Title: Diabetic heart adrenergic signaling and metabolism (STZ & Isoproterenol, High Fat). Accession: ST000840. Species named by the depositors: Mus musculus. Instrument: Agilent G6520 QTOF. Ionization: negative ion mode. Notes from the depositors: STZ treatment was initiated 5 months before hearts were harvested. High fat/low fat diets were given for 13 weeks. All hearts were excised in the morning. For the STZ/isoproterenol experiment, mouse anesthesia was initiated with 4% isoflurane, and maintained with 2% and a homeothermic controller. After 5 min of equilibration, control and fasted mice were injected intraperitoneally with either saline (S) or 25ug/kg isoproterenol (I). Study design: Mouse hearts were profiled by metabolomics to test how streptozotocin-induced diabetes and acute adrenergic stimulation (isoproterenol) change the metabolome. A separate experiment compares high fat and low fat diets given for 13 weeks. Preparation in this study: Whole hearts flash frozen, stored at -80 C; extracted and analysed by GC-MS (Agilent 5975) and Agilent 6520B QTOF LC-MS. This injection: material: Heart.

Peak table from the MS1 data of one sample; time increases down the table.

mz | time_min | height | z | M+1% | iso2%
603.960 | 22.56 | 8.4e2 | - | - | -
297.823 | 22.56 | 7.7e2 | - | - | -
138.942 | 22.57 | 9.2e2 | - | - | -
270.897 | 22.61 | 6.8e2 | - | - | -
276.933 | 22.62 | 7.8e2 | - | - | -
518.853 | 22.62 | 7.1e2 | - | - | -
313.911 | 22.64 | 7.1e2 | - | - | -
216.917 | 22.64 | 6.8e2 | - | - | -
338.895 | 22.66 | 1.1e3 | - | - | -
235.923 | 22.66 | 9.5e2 | - | - | -
137.937 | 22.66 | 7.8e2 | - | - | -
332.916 | 22.66 | 6.3e2 | - | - | -
456.834 | 22.67 | 9.5e2 | - | - | -
280.903 | 22.67 | 5.7e2 | - | - | -
233.046 | 22.69 | 1.1e3 | - | - | -
176.980 | 22.69 | 6.4e2 | - | - | -
318.887 | 22.71 | 9.9e2 | - | - | -
503.278 | 22.71 | 7.1e2 | - | - | -
476.834 | 22.71 | 6.3e2 | - | - | -
116.072 | 22.72 | 7.0e2 | - | - | -
358.881 | 22.74 | 7.0e2 | - | - | -
578.817 | 22.74 | 7.0e2 | - | - | -
275.218 | 22.79 | 6.7e2 | - | - | -
390.255 | 22.79 | 5.8e2 | - | - | -
273.884 | 22.81 | 1.1e3 | - | - | -
216.919 | 22.81 | 6.7e2 | - | - | -
475.843 | 22.81 | 5.6e2 | - | - | -
275.222 | 22.82 | 7.4e2 | - | - | -
276.931 | 22.84 | 8.5e2 | - | - | -
463.277 | 22.84 | 6.1e2 | - | - | -
230.917 | 22.87 | 1.2e3 | - | - | -
318.884 | 22.87 | 1.0e3 | - | - | -
188.940 | 22.87 | 6.6e2 | - | - | -
275.107 | 22.87 | 6.4e2 | - | - | -
216.915 | 22.87 | 6.4e2 | - | - | -
146.028 | 22.87 | 5.7e2 | - | - | -
289.911 | 22.89 | 9.8e2 | - | - | -
400.904 | 22.89 | 7.1e2 | - | - | -
322.933 | 22.91 | 1.1e3 | - | - | -
98.954 | 22.91 | 7.4e2 | - | - | -
477.274 | 22.91 | 5.6e2 | - | - | -
461.274 | 22.92 | 1.1e3 | - | - | -
384.902 | 22.92 | 7.0e2 | - | - | -
254.963 | 22.92 | 6.7e2 | - | - | -
462.876 | 22.92 | 6.4e2 | - | - | -
558.869 | 22.94 | 5.6e2 | - | - | -
247.045 | 22.96 | 7.5e2 | - | - | -
174.060 | 22.99 | 7.5e2 | - | - | -
332.913 | 22.99 | 6.2e2 | - | - | -
276.936 | 23.01 | 8.2e2 | - | - | -
141.018 | 23.01 | 6.4e2 | - | - | -
138.940 | 23.02 | 1.1e3 | - | - | -
475.841 | 23.02 | 6.5e2 | - | - | -
177.043 | 23.04 | 5.9e2 | - | - | -
1040.036 | 23.05 | 9.4e2 | - | - | -
254.961 | 23.05 | 5.9e2 | - | - | -
120.037 | 23.07 | 6.5e2 | - | - | -
233.043 | 23.09 | 1.0e3 | - | - | -
449.291 | 23.10 | 8.4e2 | - | - | -
439.877 | 23.10 | 7.3e2 | - | - | -
290.901 | 23.12 | 9.1e2 | - | - | -
476.841 | 23.12 | 5.7e2 | - | - | -
477.267 | 23.14 | 6.0e2 | - | - | -
235.922 | 23.17 | 6.2e2 | - | - | -
297.823 | 23.19 | 6.9e2 | - | - | -
370.869 | 23.20 | 1.2e3 | - | - | -
398.863 | 23.20 | 1.1e3 | - | - | -
463.268 | 23.20 | 6.6e2 | - | - | -
134.971 | 23.22 | 6.2e2 | - | - | -
290.905 | 23.24 | 7.8e2 | - | - | -
447.275 | 23.24 | 6.1e2 | - | - | -
177.038 | 23.25 | 6.2e2 | - | - | -
397.864 | 23.27 | 1.2e3 | - | - | -
174.059 | 23.29 | 8.4e2 | - | - | -
247.046 | 23.29 | 5.7e2 | - | - | -
313.908 | 23.30 | 9.1e2 | - | - | -
1010.003 | 23.30 | 7.2e2 | - | - | -
489.281 | 23.30 | 6.8e2 | - | - | -
372.969 | 23.30 | 6.1e2 | - | - | -
195.907 | 23.32 | 7.8e2 | - | - | -
578.822 | 23.34 | 5.9e2 | - | - | -
442.867 | 23.35 | 7.8e2 | - | - | -
290.901 | 23.35 | 6.6e2 | - | - | -
209.935 | 23.37 | 8.2e2 | - | - | -
276.930 | 23.37 | 7.8e2 | - | - | -
283.262 | 23.37 | 6.9e2 | - | - | -
247.050 | 23.37 | 6.3e2 | - | - | -
289.910 | 23.39 | 8.1e2 | - | - | -
235.922 | 23.39 | 6.4e2 | - | - | -
463.273 | 23.39 | 5.9e2 | - | - | -
152.940 | 23.42 | 6.2e2 | - | - | -
116.930 | 23.44 | 1.1e3 | - | - | -
254.958 | 23.45 | 7.3e2 | - | - | -
191.022 | 23.45 | 6.7e2 | - | - | -
441.871 | 23.45 | 5.8e2 | - | - | -
268.902 | 23.47 | 1.1e3 | - | - | -
518.847 | 23.47 | 8.6e2 | - | - | -
318.886 | 23.49 | 1.2e3 | - | - | -
1122.019 | 23.49 | 1.1e3 | - | - | -
365.891 | 23.49 | 6.2e2 | - | - | -
177.042 | 23.49 | 6.2e2 | - | - | -
198.906 | 23.49 | 5.8e2 | - | - | -
461.274 | 23.50 | 9.9e2 | - | - | -
332.916 | 23.50 | 7.2e2 | - | - | -
176.927 | 23.52 | 8.9e2 | - | - | -
316.881 | 23.52 | 7.0e2 | - | - | -
463.267 | 23.54 | 5.7e2 | - | - | -
280.906 | 23.55 | 5.9e2 | - | - | -
191.019 | 23.60 | 7.1e2 | - | - | -
362.899 | 23.60 | 5.6e2 | - | - | -
197.039 | 23.62 | 5.8e2 | - | - | -
280.903 | 23.64 | 6.7e2 | - | - | -
233.044 | 23.65 | 1.2e3 | - | - | -
711.941 | 23.65 | 8.2e2 | - | - | -
195.034 | 23.65 | 5.7e2 | - | - | -
439.876 | 23.68 | 8.5e2 | - | - | -
379.909 | 23.68 | 5.7e2 | - | - | -
188.940 | 23.73 | 7.0e2 | - | - | -
293.891 | 23.75 | 1.3e3 | - | - | -
289.908 | 23.75 | 8.8e2 | - | - | -
137.937 | 23.75 | 7.2e2 | - | - | -
275.884 | 23.75 | 5.7e2 | - | - | -
191.021 | 23.75 | 5.7e2 | - | - | -
273.885 | 23.77 | 9.1e2 | - | - | -
275.104 | 23.77 | 7.2e2 | - | - | -
176.927 | 23.78 | 9.2e2 | - | - | -
423.275 | 23.80 | 6.3e2 | - | - | -
268.905 | 23.82 | 8.1e2 | - | - | -
487.280 | 23.83 | 9.3e2 | 1 | 40 | -
316.882 | 23.83 | 7.4e2 | - | - | -
297.824 | 23.85 | 7.1e2 | - | - | -
141.018 | 23.85 | 5.9e2 | - | - | -
216.919 | 23.85 | 5.9e2 | - | - | -
366.988 | 23.87 | 1.1e3 | - | - | -
1017.959 | 23.87 | 6.0e2 | - | - | -
233.046 | 23.88 | 1.2e3 | - | - | -
294.888 | 23.88 | 8.7e2 | - | - | -
463.275 | 23.88 | 5.8e2 | - | - | -
372.974 | 23.92 | 6.8e2 | - | - | -
449.287 | 23.92 | 6.8e2 | - | - | -
475.843 | 23.92 | 6.7e2 | - | - | -
441.873 | 23.92 | 6.4e2 | - | - | -
173.075 | 23.92 | 5.6e2 | - | - | -
276.932 | 23.93 | 8.4e2 | - | - | -
254.958 | 23.93 | 5.7e2 | - | - | -
534.813 | 23.98 | 9.6e2 | 1 | 49 | -
215.911 | 23.98 | 5.6e2 | - | - | -
208.072 | 24.00 | 6.4e2 | - | - | -
365.889 | 24.02 | 6.5e2 | - | - | -
230.917 | 24.03 | 1.2e3 | - | - | -
959.974 | 24.03 | 9.0e2 | - | - | -
137.935 | 24.03 | 6.9e2 | - | - | -
449.289 | 24.05 | 7.0e2 | - | - | -
216.916 | 24.05 | 5.9e2 | - | - | -
283.266 | 24.07 | 8.0e2 | - | - | -
1017.975 | 24.07 | 6.2e2 | - | - | -
197.954 | 24.10 | 6.1e2 | - | - | -
379.911 | 24.10 | 6.0e2 | - | - | -
428.838 | 24.10 | 5.8e2 | - | - | -
289.908 | 24.12 | 8.2e2 | - | - | -
500.840 | 24.12 | 7.6e2 | 1 | 50 | -
489.278 | 24.12 | 6.0e2 | - | - | -
255.233 | 24.13 | 1.3e3 | - | - | -
176.925 | 24.13 | 9.6e2 | - | - | -
247.049 | 24.13 | 7.8e2 | - | - | -
215.913 | 24.15 | 5.8e2 | - | - | -
423.274 | 24.17 | 7.3e2 | - | - | -
177.039 | 24.17 | 6.6e2 | - | - | -
146.028 | 24.17 | 6.1e2 | - | - | -
461.273 | 24.18 | 8.9e2 | - | - | -
230.915 | 24.20 | 9.4e2 | - | - | -
514.949 | 24.20 | 7.1e2 | - | - | -
247.044 | 24.20 | 6.4e2 | - | - | -
365.888 | 24.22 | 5.8e2 | - | - | -
356.993 | 24.23 | 6.1e2 | - | - | -
518.848 | 24.25 | 8.3e2 | - | - | -
134.973 | 24.25 | 6.5e2 | - | - | -
380.904 | 24.27 | 1.1e3 | - | - | -
316.884 | 24.27 | 9.6e2 | - | - | -
120.037 | 24.28 | 6.1e2 | - | - | -
209.937 | 24.30 | 7.6e2 | - | - | -
254.962 | 24.30 | 7.1e2 | - | - | -
191.021 | 24.30 | 6.3e2 | - | - | -
447.274 | 24.30 | 5.8e2 | - | - | -
276.934 | 24.31 | 9.6e2 | - | - | -
290.903 | 24.33 | 8.0e2 | - | - | -
489.274 | 24.33 | 5.9e2 | - | - | -
325.024 | 24.35 | 5.6e2 | - | - | -
313.911 | 24.36 | 9.1e2 | - | - | -
275.107 | 24.41 | 6.5e2 | - | - | -
209.935 | 24.41 | 6.3e2 | - | - | -
407.278 | 24.45 | 1.0e3 | - | - | -
966.992 | 24.46 | 6.0e2 | - | - | -
247.046 | 24.48 | 8.0e2 | - | - | -
302.928 | 24.48 | 6.4e2 | - | - | -
503.275 | 24.48 | 6.1e2 | - | - | -
329.924 | 24.48 | 5.8e2 | - | - | -
138.940 | 24.50 | 1.1e3 | - | - | -
276.934 | 24.50 | 7.6e2 | - | - | -
983.999 | 24.51 | 1.1e3 | - | - | -
174.060 | 24.53 | 8.1e2 | - | - | -
332.915 | 24.53 | 7.3e2 | - | - | -
407.283 | 24.55 | 9.4e2 | - | - | -
176.928 | 24.55 | 8.6e2 | - | - | -
233.044 | 24.56 | 1.1e3 | - | - | -
230.919 | 24.56 | 1.1e3 | - | - | -
152.939 | 24.58 | 5.8e2 | - | - | -
365.891 | 24.60 | 8.2e2 | - | - | -
120.036 | 24.61 | 9.6e2 | - | - | -
197.957 | 24.63 | 9.5e2 | - | - | -
138.942 | 24.63 | 8.9e2 | - | - | -
439.877 | 24.68 | 8.2e2 | - | - | -
120.040 | 24.68 | 5.8e2 | - | - | -
297.823 | 24.70 | 6.4e2 | - | - | -
177.042 | 24.70 | 5.8e2 | - | - | -
134.973 | 24.70 | 5.7e2 | - | - | -
141.017 | 24.71 | 5.8e2 | - | - | -
289.910 | 24.73 | 8.7e2 | - | - | -
534.809 | 24.76 | 1.2e3 | - | - | -
283.264 | 24.78 | 9.8e2 | - | - | -
332.911 | 24.78 | 6.9e2 | - | - | -
270.897 | 24.78 | 6.7e2 | - | - | -
370.870 | 24.80 | 1.2e3 | - | - | -
276.930 | 24.80 | 9.2e2 | - | - | -
1184.028 | 24.80 | 6.0e2 | - | - | -
233.050 | 24.81 | 1.0e3 | - | - | -
407.280 | 24.83 | 1.1e3 | - | - | -
938.994 | 24.83 | 8.1e2 | - | - | -
578.817 | 24.83 | 7.7e2 | - | - | -
289.913 | 24.85 | 7.4e2 | - | - | -
500.836 | 24.88 | 8.9e2 | - | - | -
1017.961 | 24.88 | 6.1e2 | - | - | -
433.299 | 24.90 | 1.1e3 | - | - | -
116.072 | 24.90 | 5.6e2 | - | - | -
313.908 | 24.91 | 1.1e3 | - | - | -
442.869 | 24.91 | 8.4e2 | - | - | -
197.957 | 24.91 | 7.4e2 | - | - | -
275.106 | 24.93 | 7.7e2 | - | - | -
290.908 | 24.95 | 7.6e2 | - | - | -
514.942 | 24.95 | 5.9e2 | - | - | -
120.036 | 24.98 | 9.2e2 | - | - | -
209.935 | 24.98 | 8.1e2 | - | - | -
959.975 | 24.98 | 6.5e2 | - | - | -
197.960 | 24.98 | 5.8e2 | - | - | -
536.808 | 24.99 | 6.0e2 | - | - | -
264.007 | 25.01 | 6.8e2 | - | - | -
404.066 | 25.01 | 6.1e2 | - | - | -
442.868 | 25.03 | 6.7e2 | - | - | -
280.903 | 25.03 | 6.3e2 | - | - | -
233.044 | 25.04 | 1.2e3 | - | - | -
830.101 | 25.06 | 6.4e2 | 1 | 55 | -
475.843 | 25.08 | 8.2e2 | - | - | -
404.063 | 25.08 | 6.3e2 | - | - | -
254.957 | 25.08 | 5.8e2 | - | - | -
473.845 | 25.08 | 5.7e2 | - | - | -
116.930 | 25.09 | 1.1e3 | - | - | -
967.002 | 25.09 | 6.8e2 | - | - | -
441.872 | 25.09 | 6.5e2 | - | - | -
476.838 | 25.11 | 7.3e2 | - | - | -
449.292 | 25.11 | 5.9e2 | - | - | -
372.973 | 25.11 | 5.8e2 | - | - | -
176.927 | 25.13 | 1.0e3 | - | - | -
255.232 | 25.13 | 8.9e2 | - | - | -
188.939 | 25.13 | 7.9e2 | - | - | -
456.832 | 25.14 | 1.0e3 | - | - | -
197.039 | 25.14 | 7.0e2 | - | - | -
230.917 | 25.18 | 1.2e3 | - | - | -
134.896 | 25.18 | 7.9e2 | - | - | -
394.857 | 25.18 | 6.2e2 | - | - | -
216.918 | 25.19 | 7.2e2 | - | - | -
247.049 | 25.24 | 8.7e2 | - | - | -
268.905 | 25.24 | 6.5e2 | - | - | -
152.939 | 25.26 | 7.4e2 | - | - | -
475.839 | 25.26 | 6.1e2 | - | - | -
254.961 | 25.26 | 5.9e2 | - | - | -
311.909 | 25.28 | 1.3e3 | - | - | -
412.826 | 25.28 | 8.7e2 | - | - | -
1010.006 | 25.28 | 7.0e2 | - | - | -
98.953 | 25.29 | 9.5e2 | - | - | -
290.903 | 25.31 | 7.0e2 | - | - | -
141.015 | 25.31 | 5.8e2 | - | - | -
487.289 | 25.33 | 6.7e2 | - | - | -
176.923 | 25.34 | 8.8e2 | - | - | -
398.865 | 25.38 | 1.1e3 | - | - | -
967.008 | 25.38 | 5.7e2 | - | - | -
535.813 | 25.39 | 6.3e2 | - | - | -
441.873 | 25.43 | 6.8e2 | - | - | -
177.040 | 25.43 | 6.3e2 | - | - | -
176.981 | 25.44 | 5.8e2 | - | - | -
280.902 | 25.46 | 5.7e2 | - | - | -
270.895 | 25.48 | 7.2e2 | - | - | -
134.972 | 25.48 | 5.9e2 | - | - | -
380.899 | 25.51 | 8.4e2 | - | - | -
174.059 | 25.53 | 9.4e2 | - | - | -
959.974 | 25.53 | 8.4e2 | - | - | -
379.908 | 25.56 | 6.4e2 | - | - | -
350.860 | 25.58 | 1.3e3 | - | - | -
137.937 | 25.58 | 8.8e2 | - | - | -
461.273 | 25.58 | 8.1e2 | - | - | -
1010.008 | 25.58 | 7.2e2 | - | - | -
476.838 | 25.58 | 5.8e2 | - | - | -
208.072 | 25.58 | 5.8e2 | - | - | -
216.917 | 25.61 | 6.8e2 | - | - | -
442.868 | 25.62 | 8.2e2 | - | - | -
152.940 | 25.62 | 6.9e2 | - | - | -
332.912 | 25.64 | 7.7e2 | - | - | -
176.930 | 25.64 | 6.7e2 | - | - | -
146.028 | 25.64 | 6.2e2 | - | - | -
518.848 | 25.66 | 9.2e2 | - | - | -
290.899 | 25.66 | 7.1e2 | - | - | -
514.949 | 25.67 | 6.6e2 | - | - | -
318.889 | 25.69 | 1.2e3 | - | - | -
264.008 | 25.69 | 6.1e2 | - | - | -
270.899 | 25.69 | 5.8e2 | - | - | -
351.859 | 25.71 | 6.3e2 | - | - | -
283.263 | 25.72 | 8.7e2 | - | - | -
461.276 | 25.72 | 7.2e2 | - | - | -
433.294 | 25.79 | 9.2e2 | - | - | -
290.903 | 25.79 | 6.7e2 | - | - | -
173.077 | 25.79 | 5.7e2 | - | - | -
273.884 | 25.81 | 1.0e3 | - | - | -
500.838 | 25.81 | 8.5e2 | - | - | -
134.895 | 25.81 | 7.3e2 | - | - | -
358.881 | 25.82 | 9.3e2 | - | - | -
379.905 | 25.86 | 6.0e2 | - | - | -
518.854 | 25.87 | 8.8e2 | - | - | -
138.939 | 25.89 | 1.0e3 | - | - | -
372.972 | 25.89 | 6.3e2 | - | - | -
270.895 | 25.94 | 7.1e2 | - | - | -
456.833 | 25.96 | 1.1e3 | - | - | -
380.905 | 25.96 | 1.0e3 | - | - | -
313.909 | 25.96 | 9.5e2 | - | - | -
197.958 | 25.96 | 7.8e2 | - | - | -
268.901 | 25.99 | 8.8e2 | - | - | -
276.931 | 25.99 | 8.8e2 | - | - | -
316.883 | 26.04 | 9.2e2 | - | - | -
198.906 | 26.04 | 5.6e2 | - | - | -
294.892 | 26.06 | 1.2e3 | - | - | -
176.922 | 26.06 | 1.1e3 | - | - | -
439.877 | 26.06 | 9.5e2 | - | - | -
518.849 | 26.06 | 8.4e2 | - | - | -
120.038 | 26.06 | 7.2e2 | - | - | -
379.910 | 26.07 | 6.4e2 | - | - | -
216.915 | 26.07 | 6.3e2 | - | - | -
152.940 | 26.09 | 6.8e2 | - | - | -
332.914 | 26.11 | 9.8e2 | - | - | -
535.808 | 26.11 | 6.2e2 | - | - | -
273.881 | 26.12 | 8.9e2 | - | - | -
442.868 | 26.12 | 8.1e2 | - | - | -
152.938 | 26.12 | 6.2e2 | - | - | -
476.841 | 26.12 | 6.0e2 | - | - | -
208.069 | 26.16 | 6.0e2 | - | - | -
215.914 | 26.17 | 6.1e2 | - | - | -
254.960 | 26.19 | 7.0e2 | - | - | -
290.905 | 26.22 | 7.9e2 | - | - | -
412.826 | 26.22 | 7.9e2 | - | - | -
134.894 | 26.22 | 6.2e2 | - | - | -
294.891 | 26.24 | 1.2e3 | - | - | -
275.107 | 26.25 | 1.1e3 | - | - | -
235.923 | 26.29 | 7.7e2 | - | - | -
264.009 | 26.30 | 5.7e2 | - | - | -
379.914 | 26.32 | 7.4e2 | - | - | -
176.981 | 26.32 | 5.6e2 | - | - | -
318.153 | 26.34 | 7.6e2 | - | - | -
191.021 | 26.34 | 7.0e2 | - | - | -
311.910 | 26.35 | 1.2e3 | - | - | -
514.951 | 26.35 | 6.1e2 | - | - | -
216.915 | 26.39 | 6.7e2 | - | - | -
318.150 | 26.40 | 6.8e2 | - | - | -
176.897 | 26.42 | 8.6e2 | - | - | -
290.906 | 26.42 | 8.5e2 | - | - | -
458.244 | 26.42 | 6.5e2 | - | - | -
393.153 | 26.42 | 6.4e2 | - | - | -
486.252 | 26.44 | 1.1e3 | - | - | -
418.243 | 26.44 | 9.5e2 | - | - | -
474.268 | 26.44 | 9.0e2 | - | - | -
390.248 | 26.44 | 8.4e2 | - | - | -
490.279 | 26.44 | 7.9e2 | - | - | -
504.280 | 26.44 | 7.3e2 | - | - | -
548.288 | 26.44 | 6.3e2 | - | - | -
528.279 | 26.44 | 6.0e2 | - | - | -
506.257 | 26.44 | 5.9e2 | - | - | -
505.266 | 26.45 | 1.1e3 | - | - | -
477.278 | 26.45 | 9.9e2 | - | - | -
470.256 | 26.45 | 8.4e2 | - | - | -
664.330 | 26.47 | 1.1e3 | - | - | -
488.271 | 26.47 | 1.1e3 | - | - | -
527.278 | 26.47 | 9.6e2 | - | - | -
649.366 | 26.47 | 8.0e2 | - | - | -
365.891 | 26.47 | 6.4e2 | - | - | -
574.309 | 26.49 | 1.1e3 | - | - | -
476.297 | 26.49 | 9.5e2 | - | - | -
502.267 | 26.49 | 9.2e2 | - | - | -
605.335 | 26.49 | 8.8e2 | - | - | -
531.282 | 26.49 | 8.6e2 | - | - | -
646.335 | 26.49 | 8.0e2 | - | - | -
594.311 | 26.49 | 7.0e2 | - | - | -
505.990 | 26.49 | 6.5e2 | - | - | -
547.308 | 26.49 | 6.0e2 | - | - | -
173.075 | 26.49 | 5.7e2 | - | - | -
